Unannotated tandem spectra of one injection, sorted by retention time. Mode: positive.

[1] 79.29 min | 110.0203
<peak_mz>69.0452 72.9374 77.9992 87.0044 96.0093 110.0198</peak_mz>
<relInt>13 4 50 100 4 5</relInt>

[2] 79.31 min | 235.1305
<peak_mz>55.0548 56.9654 58.9610 62.9822 64.9779 67.0547 84.9600 90.9770 95.0861 99.9872 152.8904 153.0229 166.9404 170.9240 171.0327 188.9685 189.0428 193.9424 194.0477 207.0538 235.1301</peak_mz>
<relInt>4 40 21 5 21 5 6 20 4 15 5 4 6 4 22 4 26 4 4 4 100</relInt>

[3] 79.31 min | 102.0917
<peak_mz>56.9654 61.0079 70.0131 79.0183 88.0234</peak_mz>
<relInt>100 8 41 41 8</relInt>

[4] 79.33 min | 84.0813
<peak_mz>55.0549 56.0502 57.0534 67.0548 84.0812</peak_mz>
<relInt>2 23 2 2 100</relInt>

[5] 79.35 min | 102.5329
<peak_mz>56.9654 59.0610 61.0079 70.0131 79.0183 88.0235</peak_mz>
<relInt>100 4 5 23 40 5</relInt>

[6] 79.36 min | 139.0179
<peak_mz>56.9655 97.9915 121.0400</peak_mz>
<relInt>100 13 5</relInt>

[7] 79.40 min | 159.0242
<peak_mz>56.9654 58.9611 64.9779 76.9284 76.9333 90.9769 94.9438 97.9915 106.0413 115.0468 116.0019 116.0305 117.9596 117.9978 118.9672 134.0122 135.9705 136.0080 139.0177 157.0282 159.0241</peak_mz>
<relInt>18 66 5 14 58 47 16 91 7 20 65 6 100 14 4 24 12 23 12 5 6</relInt>

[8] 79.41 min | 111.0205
<peak_mz>56.9654 60.0451 78.9994 79.0183 88.0045 97.0097 111.0202</peak_mz>
<relInt>11 5 13 10 100 19 5</relInt>

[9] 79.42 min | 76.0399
<peak_mz>58.0294 58.0658 59.0372 71.1813 76.0398</peak_mz>
<relInt>15 96 100 3 93</relInt>

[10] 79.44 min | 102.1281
<peak_mz>56.9654 61.0079 70.0131 79.0183 88.0235 102.1279</peak_mz>
<relInt>100 6 39 43 7 12</relInt>

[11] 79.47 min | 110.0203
<peak_mz>69.0453 72.9377 77.9992 87.0043 90.9480 96.0094 110.0202</peak_mz>
<relInt>12 4 53 100 3 4 4</relInt>

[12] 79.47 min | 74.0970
<peak_mz>56.0501 57.0341 57.0454 74.0969</peak_mz>
<relInt>46 17 4 100</relInt>

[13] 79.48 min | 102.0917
<peak_mz>56.9654 61.0079 70.0131 79.0183 88.0234</peak_mz>
<relInt>100 7 42 45 7</relInt>

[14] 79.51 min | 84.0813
<peak_mz>55.0550 56.0501 57.0535 67.0548 84.0811</peak_mz>
<relInt>2 25 1 2 100</relInt>

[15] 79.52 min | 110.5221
<peak_mz>56.9654 60.0450 69.0452 77.9992 78.9993 79.0183 83.0607 87.0044 88.0046 93.0450 97.0098</peak_mz>
<relInt>10 6 8 22 12 8 5 44 100 3 21</relInt>

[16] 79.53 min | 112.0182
<peak_mz>56.9655 68.0080 69.0453 69.9035 70.0656 77.0132 79.9970 88.0045 89.0023 94.0405 95.0243 95.0606 98.0075 112.0181</peak_mz>
<relInt>3 3 9 3 5 3 10 7 100 4 25 3 20 6</relInt>

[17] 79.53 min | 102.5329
<peak_mz>56.9654 59.0609 61.0078 70.0131 79.0183 88.0234</peak_mz>
<relInt>100 9 4 29 39 10</relInt>

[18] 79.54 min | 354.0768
<peak_mz>62.9824 64.9780 72.0812 104.0083 104.9926 132.9871 144.0395 146.0186 172.0341 216.0243 226.0681 244.0783 336.0649 354.0759</peak_mz>
<relInt>13 4 8 10 23 96 3 12 7 18 9 35 22 100</relInt>

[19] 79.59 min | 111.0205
<peak_mz>56.9655 60.0450 78.9993 79.0183 88.0046 97.0098</peak_mz>
<relInt>11 6 19 8 100 25</relInt>

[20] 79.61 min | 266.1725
<peak_mz>56.9655 73.0354 136.0611 225.0432 243.0530 243.0891 266.1723</peak_mz>
<relInt>20 3 3 11 11 9 100</relInt>

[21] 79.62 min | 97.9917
<peak_mz>56.9654 70.0657</peak_mz>
<relInt>100 4</relInt>

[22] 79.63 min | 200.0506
<peak_mz>56.9654 57.0704 58.0658 58.9611 69.0704 76.9283 76.9329 81.0704 84.9599 97.9916 98.9756 100.0766 116.0020 116.9859 117.9532 117.9605 117.9976 130.9663 134.0124 135.9697 136.0080 139.0178 148.9775 154.0184 158.9855 159.0237 176.9962 182.1167</peak_mz>
<relInt>40 15 36 56 5 33 5 5 7 100 22 4 43 5 5 10 59 5 21 17 68 14 4 14 14 24 5 4</relInt>

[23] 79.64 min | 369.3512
<peak_mz>55.0549 56.9655 57.0704 64.9780 67.0547 69.0703 71.0859 81.0704 83.0857 91.0544 93.0700 95.0858 105.0699 107.0856 109.1011 119.0855 121.1010 123.1168 133.1011 135.1168 147.1164 149.1322 161.1318 175.1479 201.1617 215.1790 257.2256 369.3494</peak_mz>
<relInt>5 6 19 9 31 24 6 45 18 19 30 45 25 9 27 18 7 7 8 25 45 8 29 18 5 6 4 100</relInt>

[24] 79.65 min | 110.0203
<peak_mz>69.0453 72.9375 77.9992 87.0044 96.0095 110.0203</peak_mz>
<relInt>13 4 51 100 3 5</relInt>

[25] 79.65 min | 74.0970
<peak_mz>56.0501 57.0341 57.0453 74.0969</peak_mz>
<relInt>43 16 4 100</relInt>

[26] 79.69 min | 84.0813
<peak_mz>55.0549 56.0502 57.0535 67.0547 82.0655 84.0812</peak_mz>
<relInt>2 22 2 2 1 100</relInt>

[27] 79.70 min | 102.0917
<peak_mz>56.9654 61.0079 70.0131 79.0183 88.0235 102.0916</peak_mz>
<relInt>100 5 44 42 8 5</relInt>

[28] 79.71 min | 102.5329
<peak_mz>56.9655 59.0609 61.0079 70.0131 74.0969 79.0183 88.0233</peak_mz>
<relInt>100 9 3 35 3 46 3</relInt>

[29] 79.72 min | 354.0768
<peak_mz>62.9824 64.9777 72.0811 104.0084 104.9924 132.9871 146.0187 216.0240 226.0683 244.0786 336.0650 354.0761</peak_mz>
<relInt>18 7 7 10 27 92 14 12 11 40 28 100</relInt>

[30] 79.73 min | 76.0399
<peak_mz>58.0293 58.0658 59.0372 76.0397</peak_mz>
<relInt>12 73 100 78</relInt>

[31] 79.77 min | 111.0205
<peak_mz>56.9654 60.0450 78.9994 79.0183 88.0046 97.0098</peak_mz>
<relInt>11 6 15 9 100 19</relInt>

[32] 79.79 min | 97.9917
<peak_mz>56.9654 70.0656</peak_mz>
<relInt>100 7</relInt>

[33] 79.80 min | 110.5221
<peak_mz>56.9654 60.0450 69.0452 72.9376 77.9992 78.9993 79.0183 83.0608 87.0044 88.0045 97.0098</peak_mz>
<relInt>10 6 8 3 23 15 8 5 44 100 20</relInt>

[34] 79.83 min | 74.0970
<peak_mz>56.0501 57.0341 57.0453 74.0969</peak_mz>
<relInt>41 16 3 100</relInt>

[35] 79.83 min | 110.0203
<peak_mz>69.0452 72.9375 77.9992 87.0043 90.9480 96.0094 110.0199</peak_mz>
<relInt>11 5 51 100 4 4 5</relInt>

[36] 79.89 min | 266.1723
<peak_mz>54.0237 56.9654 57.0702 58.9609 64.9778 67.0385 134.0326 224.9674 225.0445 225.0789 243.0537 243.0884 266.1715</peak_mz>
<relInt>2 16 3 3 2 2 3 4 3 3 15 6 100</relInt>

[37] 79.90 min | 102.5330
<peak_mz>56.9654 59.0610 61.0078 70.0131 79.0183</peak_mz>
<relInt>100 8 10 37 38</relInt>

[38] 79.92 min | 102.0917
<peak_mz>56.9654 61.0079 70.0130 79.0183 88.0234 102.0915</peak_mz>
<relInt>100 9 43 39 8 4</relInt>

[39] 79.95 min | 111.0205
<peak_mz>56.9655 60.0449 78.9993 79.0182 88.0046 97.0096 111.0204</peak_mz>
<relInt>11 6 13 7 100 16 4</relInt>

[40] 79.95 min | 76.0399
<peak_mz>58.0294 58.0658 59.0372 76.0398</peak_mz>
<relInt>16 99 91 100</relInt>

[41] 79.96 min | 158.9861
<peak_mz>56.9654 58.9611 64.9779 70.9405 72.0813 76.9284 76.9334 84.9601 90.9770 94.9438 97.9916 106.0416 115.0470 116.0020 116.0305 117.9595 117.9973 134.0124 135.9702 136.0081 139.0178 157.0284 158.9858</peak_mz>
<relInt>15 64 5 3 5 14 49 4 44 15 82 8 18 62 4 100 14 20 13 18 12 6 10</relInt>

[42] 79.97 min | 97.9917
<peak_mz>56.9655 57.0452 70.0656</peak_mz>
<relInt>100 4 6</relInt>

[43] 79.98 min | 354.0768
<peak_mz>62.9823 64.9779 72.0811 104.0083 104.9924 132.9871 144.0394 146.0187 172.0340 216.0234 226.0688 244.0783 336.0667 354.0759</peak_mz>
<relInt>16 4 3 8 27 86 3 11 4 19 7 37 24 100</relInt>

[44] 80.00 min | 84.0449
<peak_mz>55.0549 56.0501 57.0535 67.0548 84.0448</peak_mz>
<relInt>5 65 4 6 100</relInt>

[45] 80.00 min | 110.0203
<peak_mz>69.0452 72.9375 77.9992 87.0043 96.0095 110.0201</peak_mz>
<relInt>12 4 47 100 4 4</relInt>

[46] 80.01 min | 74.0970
<peak_mz>56.0501 57.0341 57.0454 74.0969</peak_mz>
<relInt>41 17 3 100</relInt>

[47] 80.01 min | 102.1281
<peak_mz>56.9654 61.0078 70.0130 79.0183 88.0235 102.1280</peak_mz>
<relInt>100 9 37 38 7 11</relInt>

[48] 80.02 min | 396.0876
<peak_mz>62.9824 104.0085 104.9924 132.9870 144.0396 172.0340 198.0509 216.0240 290.0594 314.0835 336.0656 396.0859</peak_mz>
<relInt>19 15 43 12 8 3 7 32 3 3 100 50</relInt>

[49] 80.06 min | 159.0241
<peak_mz>56.9654 58.9611 64.9781 76.9284 76.9334 90.9769 94.9439 97.9916 106.0417 115.0468 116.0019 116.0300 117.9596 117.9976 134.0123 135.9703 136.0080 139.0175 157.0285 159.0238</peak_mz>
<relInt>16 72 3 14 55 52 14 92 7 10 60 3 100 19 21 8 18 21 6 8</relInt>

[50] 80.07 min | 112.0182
<peak_mz>56.9654 69.0453 70.0657 79.9970 88.0046 89.0022 94.0402 95.0242 95.0607 98.0075 112.0177</peak_mz>
<relInt>5 10 6 12 5 100 3 27 3 21 6</relInt>

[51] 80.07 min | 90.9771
<peak_mz>71.2345 73.0846 79.1569</peak_mz>
<relInt>49 100 20</relInt>

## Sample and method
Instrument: Q Exactive Plus
Sample: run type: blank
Data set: acute stage Chagas disease carnitine treatment, large intestine (negative mode)
